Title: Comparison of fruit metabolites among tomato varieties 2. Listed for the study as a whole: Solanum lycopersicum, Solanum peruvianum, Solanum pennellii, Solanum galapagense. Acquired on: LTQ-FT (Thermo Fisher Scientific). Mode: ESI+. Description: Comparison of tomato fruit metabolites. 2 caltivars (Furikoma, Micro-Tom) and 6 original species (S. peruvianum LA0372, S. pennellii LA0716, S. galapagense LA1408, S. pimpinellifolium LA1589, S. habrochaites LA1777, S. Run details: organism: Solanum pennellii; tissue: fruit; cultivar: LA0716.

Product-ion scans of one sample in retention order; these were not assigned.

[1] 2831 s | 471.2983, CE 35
196.953 23
211.123 10
215.125 2
281.015 16
285.146 9
299.147 100
350.801 2
369.200 58
383.136 60

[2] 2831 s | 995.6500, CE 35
417.418 67
551.428 97
605.060 61
731.773 100
739.570 34
925.354 16

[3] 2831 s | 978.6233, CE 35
654.117 98
715.927 30
771.758 93
791.821 91
960.746 100

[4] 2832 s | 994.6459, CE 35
652.250 17
775.223 33
830.854 54
863.217 16
888.079 100
950.283 86

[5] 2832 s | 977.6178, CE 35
291.214 26
498.519 58
586.011 17
601.374 89
658.054 23
659.441 34
676.302 33
695.864 100
753.447 47
770.709 79
790.560 35
805.736 52
949.710 38

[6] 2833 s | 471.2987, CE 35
155.159 5
196.985 35
211.057 20
215.048 7
281.140 19
285.009 4
299.039 100
369.117 83
383.096 78
453.362 2

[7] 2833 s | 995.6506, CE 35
285.251 63
419.107 100
823.463 91
864.330 28

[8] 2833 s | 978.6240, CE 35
499.597 35
601.902 82
602.613 34
622.402 57
654.523 65
659.052 100
660.038 69
676.476 53
699.460 88
791.548 23
797.684 21
933.579 32

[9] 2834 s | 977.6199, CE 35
420.309 11
451.075 32
601.192 22
602.378 27
619.264 19
657.711 41
658.545 100
675.403 59
676.914 20
677.556 6
713.546 16
714.691 11
715.683 34
720.651 8
770.364 11
827.620 55
831.529 6
933.522 26

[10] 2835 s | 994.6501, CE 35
366.400 62
427.292 100
567.012 24
570.378 65
816.311 36
976.123 22

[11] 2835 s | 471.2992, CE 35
155.167 4
197.011 24
210.995 11
281.100 12
299.071 100
369.128 50
383.105 38
452.292 2

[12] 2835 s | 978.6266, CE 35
602.348 12
603.644 100
659.435 50
678.857 19
791.560 34
847.456 27
934.569 85
960.687 20

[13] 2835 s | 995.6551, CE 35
451.457 17
698.454 100
832.654 71

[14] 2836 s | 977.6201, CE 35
367.221 66
601.682 31
602.400 53
603.296 34
605.668 11
659.843 30
675.594 13
714.631 100
716.537 16
832.235 45
959.433 27
961.065 12

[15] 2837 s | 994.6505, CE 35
353.049 100
576.663 15
768.504 43
785.282 51
787.262 35
863.751 29
876.706 31
906.397 25
976.444 48

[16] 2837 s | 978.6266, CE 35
545.551 61
657.399 37
659.707 68
660.697 25
816.626 100
944.376 53

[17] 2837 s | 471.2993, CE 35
155.124 3
197.064 21
211.134 12
215.117 4
280.996 11
299.190 100
369.184 54
383.110 50
452.697 3

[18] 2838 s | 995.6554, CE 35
491.031 100
696.395 82
864.723 37
976.933 40
979.120 47

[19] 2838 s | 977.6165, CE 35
657.562 12
658.487 100
659.609 7
676.340 16
677.567 23
714.733 88
715.481 9
733.460 12
817.570 10
854.982 62
889.733 26
934.333 28

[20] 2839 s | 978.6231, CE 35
601.780 29
602.880 35
641.810 43
660.733 42
677.252 47
678.563 44
713.474 100
715.709 15
883.030 75

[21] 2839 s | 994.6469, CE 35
397.295 22
647.072 20
765.646 30
819.640 11
830.967 100

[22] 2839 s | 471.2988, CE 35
196.985 27
211.059 15
215.122 4
281.051 16
299.186 100
350.894 3
365.072 3
369.116 77
383.266 56
452.728 4

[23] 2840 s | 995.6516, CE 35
300.178 44
555.103 100
686.053 44
713.443 72
730.153 61
831.576 96

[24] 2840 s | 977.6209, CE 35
585.361 67
602.667 22
657.433 100
658.438 27
675.136 17
676.848 11
697.724 23
714.556 63
790.525 26
870.611 40

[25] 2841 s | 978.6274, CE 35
602.593 100
641.178 16
659.680 42
715.393 18
785.636 28
810.906 67
851.405 82
951.877 70

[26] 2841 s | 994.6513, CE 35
459.356 46
500.874 20
750.056 55
781.376 57
871.152 100
882.529 21
932.538 39
935.975 67

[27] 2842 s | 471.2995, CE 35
197.040 21
211.126 8
215.045 4
281.090 13
299.066 100
350.946 5
369.155 67
383.136 55

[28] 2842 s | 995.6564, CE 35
572.488 18
621.333 47
833.504 9
864.551 56
898.291 20
949.561 48
953.702 27
967.374 100
978.177 15

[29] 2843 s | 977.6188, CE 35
455.445 8
584.306 12
602.386 45
658.445 30
659.480 60
675.547 100
715.584 19
729.545 8
786.899 12
790.189 44
791.567 21
849.580 10
889.391 59
896.798 27
917.551 14
962.038 14

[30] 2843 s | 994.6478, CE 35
391.351 23
501.411 37
533.247 31
603.339 10
617.263 46
696.387 18
716.518 39
765.735 100
785.590 18
829.654 25
831.678 58
966.702 80
